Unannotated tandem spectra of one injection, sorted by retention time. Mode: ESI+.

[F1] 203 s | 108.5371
82.0164 68
88.0230 100
97.0290 78
97.9900 26
106.0322 76
107.0219 74

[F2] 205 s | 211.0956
105.0320 64
130.9700 39
144.0122 35
149.0601 100
150.0631 45
151.1024 37
164.1546 33
171.0523 39
175.0986 46
181.0520 38
187.1294 34
195.1267 57
196.1314 42
211.0931 58

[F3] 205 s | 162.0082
84.0036 100
84.9639 76
97.9960 54
98.9528 60
100.9884 47
101.9518 95
116.0105 57
129.0341 57
137.0527 56
139.9816 52
140.0553 65
144.0026 53
151.0665 69
160.0765 46

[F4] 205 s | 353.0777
139.0758 72
140.0388 85
160.9934 72
183.0640 72
211.0583 69
277.0953 100
281.1843 66
295.2003 63
307.0333 75
313.0581 77
313.2059 77
336.8007 77
347.2131 69
351.2122 65

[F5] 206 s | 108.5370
86.0219 62
87.0055 100
96.0104 48
97.0300 12
98.0117 56
106.0329 56
106.1456 11

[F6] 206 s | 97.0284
88.5387 12
97.0267 100

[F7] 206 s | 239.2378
97.1012 78
99.1191 67
102.0100 69
105.0362 39
111.1102 30
113.0805 54
133.0894 90
137.1319 70
160.0765 14
160.9884 49
163.0742 100
177.1118 22
181.0842 59
182.0754 61

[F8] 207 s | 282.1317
127.1194 43
134.0114 51
194.0266 73
194.9582 60
221.2425 57
227.0707 52
239.1511 44
251.0844 72
263.0954 70
265.0662 46
265.1407 50
265.2411 56
269.0039 57
282.1329 100

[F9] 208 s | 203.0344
97.9915 100
101.0424 34
101.9477 32
139.9846 41
143.9979 65
144.9986 31
148.0170 26
162.0096 54
163.0280 30
169.8920 37
178.9770 29
178.9981 30
185.1141 29
190.1358 34

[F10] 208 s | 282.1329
177.1620 56
184.9032 58
186.1136 53
200.1275 100
202.8708 51
215.0612 46
223.1064 56
225.2229 51
242.9942 66
244.1702 52
247.2337 44
259.0861 54
261.0933 44
274.1411 61

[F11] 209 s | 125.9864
84.9615 100
102.9721 22
102.9862 39
104.1131 15
105.0117 29
125.9858 25

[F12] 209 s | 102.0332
79.0173 100
79.0918 10
82.0218 23
84.0473 8
87.9298 13
88.0229 89
91.0234 21
92.9761 6
97.0285 50
100.0137 25
100.0336 22

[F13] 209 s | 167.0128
84.9594 29
105.0348 39
124.0915 23
125.9850 100
126.9736 22
141.9770 22
143.9973 77
145.0160 26
148.9933 21
149.9632 30
157.0497 31
162.0061 22
163.0338 31
163.1321 36

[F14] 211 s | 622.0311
173.0107 25
208.9618 21
329.9549 21
397.9676 23
433.1390 24
463.1223 22
527.8014 21
531.9019 22
538.0963 27
564.9322 22
593.5492 21
614.6487 21
620.4492 24
622.0372 100

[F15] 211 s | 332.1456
105.0321 22
149.0591 100
154.9440 17
173.1022 15
178.9980 15
185.0573 25
196.9229 22
244.9071 19
255.9339 15
267.0541 17
269.1962 17
293.0249 32
296.0275 26
311.0632 17

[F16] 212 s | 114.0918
112.0278 10
114.0921 100

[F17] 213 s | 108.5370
96.0103 81
97.0276 100
98.0235 14
98.9864 79
103.9225 14
106.0308 82

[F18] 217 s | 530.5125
226.0831 42
228.0094 59
242.0128 51
254.0957 48
272.0680 47
319.0314 43
349.0680 46
368.1320 52
397.0006 57
453.1732 49
454.9059 49
471.3177 71
519.0229 51
520.5232 100

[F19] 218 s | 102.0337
79.0184 95
80.8932 5
88.0226 100
88.8607 7
91.0007 16
91.0253 16
97.0301 64
99.8886 6
100.0297 12

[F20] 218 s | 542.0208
245.9319 21
321.9298 23
341.9320 24
371.9795 22
435.4428 22
442.9970 24
498.4968 100
499.3512 26
507.4953 48
508.4854 24
510.0069 39
511.9897 21
519.0115 59
520.0239 26

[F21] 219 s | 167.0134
84.9591 61
121.9764 35
125.9860 100
126.9782 37
127.0410 41
139.0548 34
143.9969 50
145.0424 43
145.9837 33
150.0121 39
151.0048 42
162.9951 51
163.0306 34
163.0362 41

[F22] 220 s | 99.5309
87.0031 100
88.0251 44
97.0320 37
97.9891 36

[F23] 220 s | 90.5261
79.0180 100
80.0336 29
87.6467 16
87.7361 33
88.0225 78
88.1444 10
88.5209 36
90.5234 32

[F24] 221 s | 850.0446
232.9838 56
238.9483 30
284.9912 29
327.0861 36
331.1220 46
356.9724 38
434.8582 45
655.9767 35
675.9811 37
740.3157 37
754.9772 42
765.4199 40
807.9989 100
850.0488 80

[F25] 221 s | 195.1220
89.0614 92
124.9743 100
134.9406 65
135.9726 57
136.0797 69
136.9341 91
139.1134 71
151.0414 70
151.1050 49
160.0766 57
167.9773 60
177.0774 66
182.0755 79
195.1220 82

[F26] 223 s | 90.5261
76.5157 19
79.0169 61
79.5203 12
81.5221 36
81.5346 14
87.0020 40
88.0223 100
88.5256 9
90.5232 22

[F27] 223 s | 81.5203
79.0177 100
79.5168 44

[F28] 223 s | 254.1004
99.9879 24
129.9912 27
133.9240 22
157.0921 27
160.9884 29
172.0994 100
172.1201 23
185.9265 24
188.9728 26
213.0090 31
239.1546 29
246.8900 24
247.8625 23
254.0987 63

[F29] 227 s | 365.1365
147.1089 11
171.1330 12
204.0308 15
218.8978 13
251.1821 13
259.9349 11
264.9174 12
278.0792 15
284.1829 12
289.1514 11
290.0784 14
319.7243 16
339.2169 14
365.1365 100

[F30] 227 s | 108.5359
79.0141 51
86.9761 32
87.0020 66
88.0231 68
95.0117 86
96.0104 100
97.0281 68
97.9901 70
106.0329 18

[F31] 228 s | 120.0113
84.9612 64
88.0250 74
97.9940 49
117.8897 6
120.0142 100

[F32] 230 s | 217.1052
105.0311 21
135.9680 21
141.0477 19
154.9936 19
158.0830 22
164.1063 27
170.0372 19
176.9452 26
182.1195 19
186.9256 18
191.0153 21
195.0471 29
197.0179 25
217.1065 100

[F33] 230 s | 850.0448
173.0762 74
248.9186 73
303.0264 76
313.8397 95
371.0063 72
546.9740 92
566.8102 70
575.6055 73
641.3883 73
769.5287 77
808.0073 100
808.9725 77
822.7872 73
850.0527 85

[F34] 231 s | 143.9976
84.9581 85
101.9557 24
102.0662 35
102.9700 19
104.0090 55
121.9668 29
122.0182 62
123.0303 36
125.0187 14
125.9898 19
126.9803 24
133.1152 30
134.0689 25
143.9964 100

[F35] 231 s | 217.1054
105.0341 18
133.9883 18
135.9655 15
139.9964 12
148.9715 14
162.0319 17
172.1279 17
177.1275 13
194.9386 17
195.7723 15
204.0590 14
211.0188 12
212.0019 12
217.1024 100

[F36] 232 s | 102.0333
79.0184 80
80.0175 18
88.0238 100
91.0175 14
92.0067 7
95.0271 9
97.0304 82
97.0848 7
99.9362 5
100.0237 28

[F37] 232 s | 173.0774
83.0822 33
95.0814 37
97.9664 29
108.9828 30
110.1064 40
131.0018 34
132.0027 100
133.9676 46
135.0514 51
149.0637 39
150.0145 37
155.1064 39
162.9950 43
173.0785 60

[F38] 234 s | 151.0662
89.0595 44
110.0098 90
111.0157 46
118.0084 62
118.0235 64
128.0188 87
129.0206 46
131.9731 50
132.9960 48
137.0294 67
138.0344 58
139.0406 75
146.0281 46
149.0662 100

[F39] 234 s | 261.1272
140.1070 12
143.0499 12
144.9945 14
154.9341 9
163.0179 12
178.9953 11
203.0330 18
219.0536 10
223.9982 11
238.0395 10
242.0746 11
246.0316 10
247.9751 10
261.1281 100

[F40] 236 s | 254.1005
127.9839 30
134.9637 29
150.9949 28
163.0738 26
172.1002 100
177.0083 31
182.0164 28
189.0518 31
189.1256 28
196.1231 38
200.0630 44
213.0251 27
214.1031 30
232.0257 33

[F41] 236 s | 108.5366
87.0057 57
88.0119 63
88.0268 91
88.1145 26
96.0094 55
97.0266 100
106.0329 84

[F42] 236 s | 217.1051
97.9940 15
105.0329 20
105.0505 17
114.0933 12
115.9976 15
179.0018 20
191.1351 15
194.0127 18
195.0220 14
196.1119 13
200.1221 12
204.0535 18
205.0971 13
217.1039 100

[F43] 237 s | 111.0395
88.0241 47
96.0065 12
97.0295 100
99.0137 77
101.9578 24

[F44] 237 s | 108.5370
86.0016 66
87.0007 100
87.0855 33
96.0085 75
96.0241 67
98.0137 73
98.9865 16

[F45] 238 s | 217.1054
87.0447 22
105.0426 14
118.0322 17
144.1030 15
153.1182 14
169.9906 19
172.1020 17
174.1083 19
176.0894 15
179.9943 13
195.0416 14
199.0408 13
205.0858 15
217.1028 100

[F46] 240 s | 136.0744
74.9035 18
113.0192 28
113.0340 55
118.9434 48
121.0385 35
125.0411 17
136.0741 100

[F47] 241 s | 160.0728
97.9921 73
101.9518 47
114.9487 64
125.0964 92
141.1115 74
141.9592 65
141.9772 26
143.1023 76
150.0340 100
152.0670 53

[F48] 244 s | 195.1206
110.0148 31
123.0878 32
128.9507 37
133.0855 38
136.0720 100
137.0738 29
138.0695 49
147.9542 27
153.1034 48
153.9533 35
170.8679 32
170.9737 81
176.9531 35
189.9907 36

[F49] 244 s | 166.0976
84.9609 46
98.9766 29
102.9732 33
106.0289 28
110.0106 23
124.0915 30
125.9868 100
126.0145 22
135.0423 20
143.9976 21
161.0112 24
162.0069 26
163.0246 29
166.0992 25

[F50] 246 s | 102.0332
79.0182 53
84.9608 29
88.0229 100
91.0026 10
91.0271 10
97.0294 33
99.0241 11
100.0313 15
100.0914 6

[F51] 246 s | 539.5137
202.9559 25
218.9595 32
229.9214 33
286.1436 24
322.9319 27
386.4731 36
404.4790 30
451.4977 49
498.4909 100
498.9935 32
499.4951 25
507.4951 87
508.3705 24
510.5101 27

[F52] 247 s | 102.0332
79.0180 64
85.0877 8
88.0226 100
89.0239 13
91.0265 17
97.0280 48
100.0317 12

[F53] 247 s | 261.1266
84.9630 17
101.0524 17
144.9952 20
160.0036 17
160.8119 17
162.0016 24
174.9592 18
197.0178 18
198.9537 16
200.9639 22
215.9251 22
238.0301 18
243.9591 25
261.1275 100

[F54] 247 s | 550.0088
215.1341 70
218.1776 64
320.0692 69
323.8971 76
337.1184 100
375.9164 92
427.0368 69
442.4866 69
497.9127 64
526.9907 86
528.5097 64
531.5306 66
532.0074 77
541.0150 66

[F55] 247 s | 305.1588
143.9979 35
163.0281 32
180.0262 39
185.0519 44
200.1895 33
205.0088 43
213.0831 38
226.1488 33
246.0503 39
250.9395 34
265.0662 33
266.0414 33
267.0541 36
305.1572 100

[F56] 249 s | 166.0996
84.9589 47
100.9884 17
105.0321 16
111.0661 16
121.0427 17
124.0915 21
125.0876 19
125.9860 100
141.0428 20
142.9809 29
143.0397 22
144.0005 49
155.0553 16
166.0985 75

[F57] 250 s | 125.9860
84.9587 100
102.0160 16
102.9943 68
110.0105 34
110.9782 36
124.0503 98

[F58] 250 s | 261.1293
110.0606 24
142.0410 26
143.9963 25
160.0564 33
162.0091 51
165.0218 27
173.0421 20
185.0465 21
186.1055 20
195.0470 20
222.0416 24
235.0091 30
239.0188 21
261.1286 100

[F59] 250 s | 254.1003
101.9959 26
132.9822 23
149.9413 22
172.0980 67
173.1075 36
193.1689 25
196.0005 25
213.0105 26
218.0660 30
218.9977 32
236.1779 22
237.0771 22
251.1253 25
254.1031 100

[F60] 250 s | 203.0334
101.9477 38
105.0301 33
123.0451 55
136.0746 31
143.9976 94
159.9658 34
160.9934 39
162.0078 100
170.0605 32
178.9926 34
180.0205 45
186.1380 37
186.9554 35
200.1079 39

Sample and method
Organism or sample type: Homo sapiens
Instrument: maXis (Bruker Daltonics maXis series)
Preparation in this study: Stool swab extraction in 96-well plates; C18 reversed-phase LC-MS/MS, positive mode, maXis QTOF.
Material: human stool
Data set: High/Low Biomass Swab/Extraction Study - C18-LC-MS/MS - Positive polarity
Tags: HighBiomass, LowBiomass
